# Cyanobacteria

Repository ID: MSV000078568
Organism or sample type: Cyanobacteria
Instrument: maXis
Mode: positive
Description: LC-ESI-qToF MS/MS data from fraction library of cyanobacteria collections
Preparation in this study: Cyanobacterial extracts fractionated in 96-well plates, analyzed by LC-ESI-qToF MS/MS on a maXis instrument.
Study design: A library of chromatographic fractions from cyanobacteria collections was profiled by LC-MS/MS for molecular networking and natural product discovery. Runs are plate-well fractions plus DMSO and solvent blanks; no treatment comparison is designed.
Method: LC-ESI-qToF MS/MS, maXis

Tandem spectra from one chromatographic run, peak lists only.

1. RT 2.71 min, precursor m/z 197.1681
105.0685[39] 107.0828[39] 123.0107[26] 126.0439[30] 133.0985[42] 135.1171[33] 161.0952[29] 178.0846[32] 179.1070[100] 180.1039[27]

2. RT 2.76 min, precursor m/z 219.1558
134.9276[17] 134.9569[32] 140.0063[16] 156.1035[16] 168.9159[16] 177.0809[15] 178.9450[96] 183.0564[16] 185.9348[17] 217.1056[100]

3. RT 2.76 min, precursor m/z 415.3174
111.0441[9] 136.9739[10] 176.0207[8] 219.0965[100] 220.0976[30] 237.1032[13] 282.1754[9] 332.8675[8] 359.1869[9] 412.9310[10]

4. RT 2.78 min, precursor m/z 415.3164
134.1061[8] 219.0986[100] 220.1005[15] 237.1103[21] 267.0356[7] 291.0279[7] 345.0589[8] 377.1918[8] 413.2084[10] 413.2616[15]

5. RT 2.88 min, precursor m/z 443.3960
119.0786[53] 163.1498[86] 167.0359[59] 196.0648[57] 217.2011[62] 277.1509[100] 391.1964[56] 401.1909[84] 425.3103[61] 441.7407[57]

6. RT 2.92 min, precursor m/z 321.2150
135.0792[40] 162.9703[90] 180.9804[49] 222.0192[45] 240.9857[88] 242.1144[41] 253.2336[41] 261.1098[100] 285.1177[41] 319.1891[73]

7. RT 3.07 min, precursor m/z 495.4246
163.1480[24] 173.1297[23] 183.0255[27] 441.2621[78] 442.2636[33] 457.2581[34] 459.2735[100] 475.2631[50] 476.2780[25] 477.2823[56]

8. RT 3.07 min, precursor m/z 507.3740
109.0983[12] 161.1000[13] 175.1535[12] 262.1223[12] 271.0923[12] 273.2194[22] 473.2538[32] 491.2607[22] 492.2737[26] 505.3310[100]

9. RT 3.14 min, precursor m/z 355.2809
123.1232[85] 154.9644[85] 187.1496[93] 194.0361[92] 199.0713[81] 215.2173[98] 223.1086[88] 312.1129[81] 318.1566[86] 353.1814[100]

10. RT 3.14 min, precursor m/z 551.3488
225.1253[21] 247.9693[30] 274.9583[100] 275.9620[50] 276.9551[31] 316.1969[15] 513.2442[66] 514.2493[25] 533.2052[20] 542.8582[16]

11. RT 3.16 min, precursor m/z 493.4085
183.0274[30] 273.2181[49] 429.2599[32] 439.2480[100] 455.2444[63] 457.2596[88] 458.2623[53] 473.2538[34] 475.2668[95] 476.2721[38]

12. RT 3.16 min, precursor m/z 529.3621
205.0117[42] 217.1191[38] 252.9752[100] 307.1275[34] 387.2161[31] 493.1977[37] 511.2125[79] 512.2126[59] 526.2377[38] 527.3055[35]

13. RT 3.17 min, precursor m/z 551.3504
187.1470[20] 274.9574[100] 275.9643[30] 276.9466[16] 277.9798[13] 453.2137[16] 471.2397[13] 509.2169[12] 513.2445[18] 514.2442[14]

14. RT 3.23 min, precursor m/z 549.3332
135.0850[9] 153.0189[8] 189.0547[8] 262.9543[8] 274.9595[100] 275.9655[41] 276.9674[19] 311.1721[8] 488.2512[10] 493.1172[8]

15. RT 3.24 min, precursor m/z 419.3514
109.1008[17] 187.1526[21] 275.2370[23] 355.2219[15] 357.2073[19] 383.2227[42] 384.2288[20] 401.2324[100] 402.2378[18] 417.2281[16]

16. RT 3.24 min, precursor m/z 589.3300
274.9556[51] 305.1370[24] 525.1572[22] 544.1689[28] 549.1888[100] 550.1960[34] 554.1644[17] 561.1794[40] 562.1844[19] 579.1891[37]

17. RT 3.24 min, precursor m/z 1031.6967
252.9776[39] 253.9819[5] 254.9924[8] 505.2230[8] 506.2371[5] 509.1987[8] 527.2068[100] 528.2084[24] 529.2161[15] 549.1893[5]

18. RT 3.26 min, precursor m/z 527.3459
191.1014[6] 252.9771[100] 253.9794[14] 254.9927[16] 413.2594[7] 463.1875[9] 481.2156[8] 509.1994[10] 525.2463[9] 525.2863[14]

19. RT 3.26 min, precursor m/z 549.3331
145.9618[5] 191.0408[5] 274.9603[100] 275.9678[23] 276.9581[12] 303.0234[7] 439.2526[5] 469.3389[5] 472.9539[6] 531.1889[5]

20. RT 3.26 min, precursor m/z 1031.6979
252.9758[39] 253.9870[8] 254.9944[11] 270.9882[8] 297.2117[7] 510.2096[7] 527.2078[100] 528.2112[32] 529.2122[8] 549.1883[9]

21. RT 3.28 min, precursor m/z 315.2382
163.1171[69] 236.0754[59] 238.9642[56] 257.2236[58] 263.0968[58] 265.1017[62] 270.9555[56] 273.2193[86] 281.0937[100] 295.0990[55]

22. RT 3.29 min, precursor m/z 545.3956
169.0379[37] 223.0616[37] 235.1530[36] 244.1398[37] 274.9604[100] 275.9657[66] 425.6929[39] 457.2750[54] 464.2441[67] 543.2311[44]

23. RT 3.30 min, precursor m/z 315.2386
173.0767[79] 242.1210[88] 243.1097[79] 248.1053[81] 255.1387[100] 255.2487[71] 277.1082[71] 281.1329[78] 285.7569[72] 313.2104[85]

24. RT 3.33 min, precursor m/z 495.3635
108.0887[85] 131.0818[82] 203.1066[74] 220.2058[70] 440.2454[73] 456.2787[86] 457.2743[97] 461.3464[66] 478.1694[73] 493.2908[100]

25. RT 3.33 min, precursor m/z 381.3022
131.0841[56] 173.0819[60] 183.0710[89] 214.0517[52] 227.1154[53] 229.1320[53] 261.0801[89] 305.1370[100] 309.0767[62] 329.1681[77]

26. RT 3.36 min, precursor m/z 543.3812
178.1314[49] 187.0007[61] 188.0052[53] 211.0725[50] 274.9562[44] 449.2845[44] 463.2403[100] 464.2443[44] 467.2828[60] 527.2686[75]

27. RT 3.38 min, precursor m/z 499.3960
127.1141[29] 140.0670[49] 353.0443[27] 383.2992[25] 433.3504[29] 483.2693[27] 496.2469[41] 496.2771[36] 497.2565[52] 497.2826[100]

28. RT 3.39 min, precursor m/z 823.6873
189.0150[20] 191.0290[9] 381.2030[55] 382.2069[18] 383.2101[7] 465.2590[100] 466.2641[32] 467.2733[25] 468.2827[11] 483.2698[6]

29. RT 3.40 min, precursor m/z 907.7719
189.0136[14] 190.0182[5] 465.2121[4] 465.2605[100] 466.2654[26] 467.2728[21] 468.2765[6] 483.2668[6] 507.2982[3]

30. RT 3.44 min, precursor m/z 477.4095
113.0241[21] 259.2406[36] 271.2389[27] 413.2690[28] 423.2541[20] 431.2757[47] 439.2574[21] 441.2641[34] 459.2747[100] 460.2786[40]
